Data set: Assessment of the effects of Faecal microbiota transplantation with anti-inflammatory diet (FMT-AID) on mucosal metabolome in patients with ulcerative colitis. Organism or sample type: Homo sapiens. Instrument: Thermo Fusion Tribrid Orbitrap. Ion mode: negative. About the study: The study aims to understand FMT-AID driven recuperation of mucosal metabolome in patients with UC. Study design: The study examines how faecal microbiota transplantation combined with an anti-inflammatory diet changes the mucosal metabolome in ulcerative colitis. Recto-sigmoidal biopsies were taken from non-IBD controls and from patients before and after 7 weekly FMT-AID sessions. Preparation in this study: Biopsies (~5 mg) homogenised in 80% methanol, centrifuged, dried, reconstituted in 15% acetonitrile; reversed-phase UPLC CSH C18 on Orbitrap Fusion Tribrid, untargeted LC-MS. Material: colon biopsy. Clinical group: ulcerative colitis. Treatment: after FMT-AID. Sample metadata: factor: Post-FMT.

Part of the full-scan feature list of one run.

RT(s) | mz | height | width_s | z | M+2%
604 | 264.0881 | 1.3e5 | 7 | - | -
604 | 283.1918 | 7.6e4 | 10 | - | -
604 | 485.0697 | 4.9e4 | 5 | - | -
604 | 601.5083 | 4.5e4 | 55 | - | -
604 | 816.7472 | 4.4e4 | 12 | 1 | -
604 | 738.5099 | 3.8e4 | 70 | 1 | -
604 | 74.2730 | 2.0e4 | 41 | - | -
604 | 408.1618 | 1.8e4 | 12 | - | -
604 | 325.1960 | 1.7e4 | 37 | - | -
604 | 295.1918 | 1.6e4 | 14 | - | -
604 | 498.2904 | 1.6e4 | 44 | - | -
604 | 738.5410 | 1.5e4 | 34 | - | -
604 | 323.2232 | 1.4e4 | 12 | - | -
606 | 271.1918 | 1.5e5 | 7 | - | -
606 | 393.2654 | 6.8e4 | 7 | - | -
606 | 402.3597 | 4.3e4 | 8 | - | -
606 | 452.3155 | 4.1e4 | 8 | - | -
606 | 800.5470 | 3.8e4 | 49 | - | -
606 | 489.2614 | 2.0e4 | 8 | - | -
606 | 307.1919 | 1.7e4 | 8 | - | -
606 | 239.1402 | 1.6e4 | 7 | - | -
607 | 265.0833 | 1.5e5 | 8 | - | -
607 | 257.2124 | 1.3e5 | 10 | 1 | -
607 | 247.1705 | 1.1e5 | 10 | - | -
607 | 645.3407 | 1.0e5 | 7 | - | -
607 | 389.2375 | 7.2e4 | 14 | - | -
607 | 291.2333 | 6.4e4 | 12 | - | -
607 | 337.2390 | 3.5e4 | 19 | - | -
607 | 341.2337 | 3.3e4 | 22 | - | -
607 | 347.1999 | 2.8e4 | 8 | - | -
607 | 160.9763 | 1.3e4 | 30 | - | -
609 | 594.3789 | 2.3e5 | 12 | 1 | -
609 | 740.5256 | 1.3e5 | 69 | 1 | -
609 | 776.5469 | 1.2e5 | 49 | - | -
609 | 222.0053 | 4.9e4 | 7 | - | -
609 | 815.5550 | 4.6e4 | 46 | 1 | -
609 | 377.2106 | 3.9e4 | 8 | - | -
609 | 83.0630 | 3.5e4 | 41 | - | -
609 | 414.3233 | 2.9e4 | 14 | - | -
609 | 600.3250 | 2.0e4 | 93 | - | -
609 | 325.1731 | 1.8e4 | 53 | - | -
609 | 66.6112 | 1.7e4 | 37 | - | -
609 | 407.2808 | 1.5e4 | 12 | - | -
609 | 557.2903 | 1.3e4 | 25 | - | -
609 | 83.1744 | 1.2e4 | 12 | - | -
609 | 339.1883 | 1.1e4 | 14 | - | -
611 | 221.1548 | 2.2e5 | 7 | - | -
611 | 315.1968 | 2.1e5 | 7 | 1 | -
611 | 277.1448 | 2.0e5 | 10 | 1 | -
611 | 293.2126 | 1.7e5 | 10 | - | -
611 | 828.5782 | 1.4e5 | 49 | - | -
611 | 441.2502 | 1.1e5 | 14 | 1 | -
611 | 239.0675 | 4.9e4 | 13 | - | -
611 | 824.5468 | 3.7e4 | 46 | - | -
611 | 714.5098 | 3.4e4 | 69 | - | -
611 | 826.5632 | 3.2e4 | 51 | 1 | -
611 | 135.0310 | 2.2e4 | 20 | - | -
611 | 478.2868 | 2.1e4 | 12 | - | -
611 | 476.3151 | 1.8e4 | 9 | - | -
611 | 801.5502 | 1.6e4 | 41 | - | -
611 | 83.0638 | 1.4e4 | 20 | - | -
611 | 774.5303 | 1.4e4 | 17 | - | -
613 | 448.3076 | 1.9e5 | 12 | 1 | -
613 | 462.3001 | 2.4e4 | 12 | - | -
613 | 582.4843 | 2.1e4 | 49 | - | -
613 | 576.4863 | 1.9e4 | 44 | - | -
613 | 671.4658 | 1.5e4 | 24 | - | -
614 | 600.5053 | 2.3e5 | 60 | - | -
614 | 406.2354 | 8.8e4 | 7 | - | -
614 | 626.5379 | 6.8e4 | 35 | 1 | -
614 | 777.5502 | 5.1e4 | 53 | - | -
614 | 546.2829 | 3.7e4 | 46 | - | -
614 | 536.5057 | 3.1e4 | 51 | - | -
614 | 394.1758 | 2.3e4 | 72 | - | -
614 | 325.1758 | 1.9e4 | 13 | - | -
614 | 339.2541 | 1.8e4 | 13 | - | -
614 | 582.4895 | 1.7e4 | 19 | - | -
614 | 596.5268 | 1.5e4 | 27 | - | -
614 | 654.5333 | 1.5e4 | 34 | - | -
614 | 435.2886 | 1.3e4 | 17 | - | -
614 | 687.5439 | 1.2e4 | 12 | - | -
616 | 305.2125 | 7.1e4 | 10 | - | -
616 | 829.5816 | 6.7e4 | 49 | - | -
616 | 540.3318 | 6.0e4 | 32 | - | -
616 | 650.4992 | 4.1e4 | 51 | - | -
616 | 640.5172 | 2.0e4 | 61 | - | -
616 | 582.5378 | 2.0e4 | 25 | - | -
616 | 595.2904 | 1.9e4 | 86 | - | -
616 | 148.9389 | 1.7e4 | 46 | - | -
616 | 624.5217 | 1.7e4 | 35 | - | -
616 | 848.6828 | 1.7e4 | 32 | - | -
616 | 644.3949 | 1.5e4 | 7 | - | -
616 | 555.2740 | 1.5e4 | 41 | - | -
616 | 131.9155 | 1.3e4 | 10 | - | -
616 | 447.1444 | 1.3e4 | 20 | - | -
616 | 116.0716 | 1.3e4 | 31 | - | -
618 | 391.2264 | 1.8e5 | 151 | - | -
618 | 285.2074 | 1.8e5 | 8 | 1 | -
618 | 621.5228 | 5.4e4 | 61 | 1 | -
618 | 309.2075 | 4.5e4 | 10 | - | -
618 | 612.5224 | 2.9e4 | 44 | - | -
618 | 768.5320 | 2.2e4 | 31 | - | -
618 | 572.2931 | 2.0e4 | 110 | - | -
618 | 750.5869 | 1.7e4 | 22 | - | -
618 | 484.2770 | 1.4e4 | 34 | - | -
618 | 636.2542 | 1.1e4 | 10 | - | -
618 | 847.5536 | 1.0e4 | 22 | - | -
619 | 529.2817 | 2.0e5 | 5 | - | -
619 | 337.2003 | 3.7e4 | 8 | - | -
619 | 737.5388 | 3.4e4 | 69 | - | -
619 | 401.2704 | 2.9e4 | 8 | - | -
619 | 369.2286 | 2.3e4 | 13 | - | -
619 | 400.3076 | 2.1e4 | 6 | - | -
619 | 536.3731 | 2.1e4 | 13 | - | -
619 | 267.2333 | 2.0e4 | 10 | - | -
619 | 786.5673 | 1.6e4 | 36 | - | -
619 | 862.6988 | 1.6e4 | 32 | - | -
619 | 715.5132 | 1.5e4 | 37 | - | -
619 | 537.5086 | 1.3e4 | 20 | - | -
619 | 600.5215 | 1.2e4 | 20 | - | -
619 | 363.2547 | 1.2e4 | 12 | - | -
619 | 100.9260 | 1.1e4 | 13 | - | -
619 | 99.0087 | 1.1e4 | 10 | - | -
621 | 305.1893 | 4.0e4 | 10 | - | -
621 | 171.9469 | 1.5e4 | 29 | - | -
621 | 790.5884 | 1.4e4 | 22 | - | -
621 | 164.0716 | 1.1e4 | 25 | - | -
623 | 498.3560 | 1.1e5 | 5 | - | -
623 | 567.3121 | 9.8e4 | 5 | - | -
623 | 339.2150 | 7.5e4 | 8 | - | -
623 | 431.2034 | 6.3e4 | 7 | - | -
623 | 532.3416 | 1.9e4 | 7 | - | -
623 | 719.2744 | 1.8e4 | 7 | - | -
623 | 541.3355 | 1.6e4 | 22 | - | -
623 | 359.0350 | 1.1e4 | 7 | - | -
624 | 331.2050 | 5.2e4 | 7 | - | -
624 | 311.1792 | 1.7e4 | 12 | - | -
624 | 164.9272 | 1.2e4 | 32 | - | -
626 | 293.2128 | 2.3e5 | 9 | 1 | -
626 | 291.1606 | 1.8e5 | 13 | 1 | -
626 | 267.1969 | 1.0e5 | 13 | - | -
626 | 781.5718 | 1.7e4 | 32 | - | -
626 | 594.2827 | 1.3e4 | 13 | - | -
626 | 289.1485 | 1.3e4 | 25 | - | -
628 | 655.3620 | 2.0e5 | 7 | - | -
628 | 566.2516 | 5.6e4 | 7 | - | -
628 | 301.2178 | 3.2e4 | 9 | - | -
628 | 397.2368 | 2.4e4 | 7 | - | -
628 | 866.7634 | 2.4e4 | 9 | - | -
628 | 319.2173 | 1.6e4 | 7 | - | -
629 | 474.2638 | 2.0e5 | 9 | 1 | -
629 | 387.2162 | 1.5e5 | 10 | 1 | -
629 | 743.4147 | 8.0e4 | 7 | 1 | -
629 | 567.3818 | 5.6e4 | 7 | - | -
629 | 856.7423 | 4.0e4 | 10 | - | -
629 | 429.1748 | 3.1e4 | 9 | - | -
629 | 270.2080 | 2.7e4 | 14 | - | -
629 | 355.2053 | 2.6e4 | 7 | - | -
629 | 494.3265 | 2.4e4 | 9 | - | -
629 | 129.9363 | 2.0e4 | 29 | - | -
629 | 419.1542 | 1.8e4 | 7 | - | -
629 | 100.9350 | 1.7e4 | 34 | - | -
629 | 447.1357 | 1.5e4 | 34 | - | -
629 | 455.2040 | 1.5e4 | 7 | - | -
631 | 243.1969 | 1.6e5 | 9 | - | -
631 | 283.2283 | 9.7e4 | 10 | - | -
631 | 424.2481 | 4.3e4 | 7 | - | -
631 | 816.5784 | 3.4e4 | 42 | 1 | -
631 | 112.9874 | 1.8e4 | 49 | - | -
631 | 686.5150 | 1.4e4 | 14 | - | -
631 | 728.5260 | 1.2e4 | 19 | - | -
631 | 217.9525 | 1.2e4 | 18 | - | -
633 | 323.1723 | 1.4e5 | 7 | - | -
633 | 355.3225 | 1.1e5 | 12 | 1 | -
633 | 315.1971 | 4.5e4 | 10 | - | -
633 | 518.2514 | 4.0e4 | 7 | - | -
633 | 794.5494 | 3.4e4 | 39 | 1 | -
633 | 586.3169 | 3.1e4 | 12 | - | -
633 | 86.5068 | 2.5e4 | 32 | - | -
633 | 788.5491 | 2.1e4 | 24 | - | -
633 | 114.0561 | 1.7e4 | 116 | - | -
633 | 384.9362 | 1.7e4 | 25 | - | -
633 | 567.3512 | 1.6e4 | 12 | - | -
633 | 674.5147 | 1.5e4 | 14 | - | -
633 | 812.5479 | 1.3e4 | 20 | - | -
633 | 803.5666 | 1.2e4 | 9 | - | -
633 | 189.9316 | 1.2e4 | 22 | - | -
635 | 285.2440 | 1.1e5 | 12 | - | -
635 | 788.5832 | 9.9e4 | 41 | 1 | -
635 | 746.5151 | 8.5e4 | 42 | - | -
635 | 724.5281 | 8.1e4 | 75 | - | -
635 | 365.2317 | 5.6e4 | 9 | - | -
635 | 383.3177 | 5.2e4 | 17 | 1 | -
635 | 89.3975 | 4.5e4 | 32 | - | -
635 | 552.3686 | 4.3e4 | 7 | - | -
635 | 392.2297 | 4.1e4 | 153 | - | -
635 | 112.0517 | 3.9e4 | 151 | - | -
635 | 812.5834 | 3.6e4 | 41 | 1 | -
635 | 562.3165 | 3.2e4 | 9 | - | -
635 | 872.5656 | 3.2e4 | 37 | 1 | -
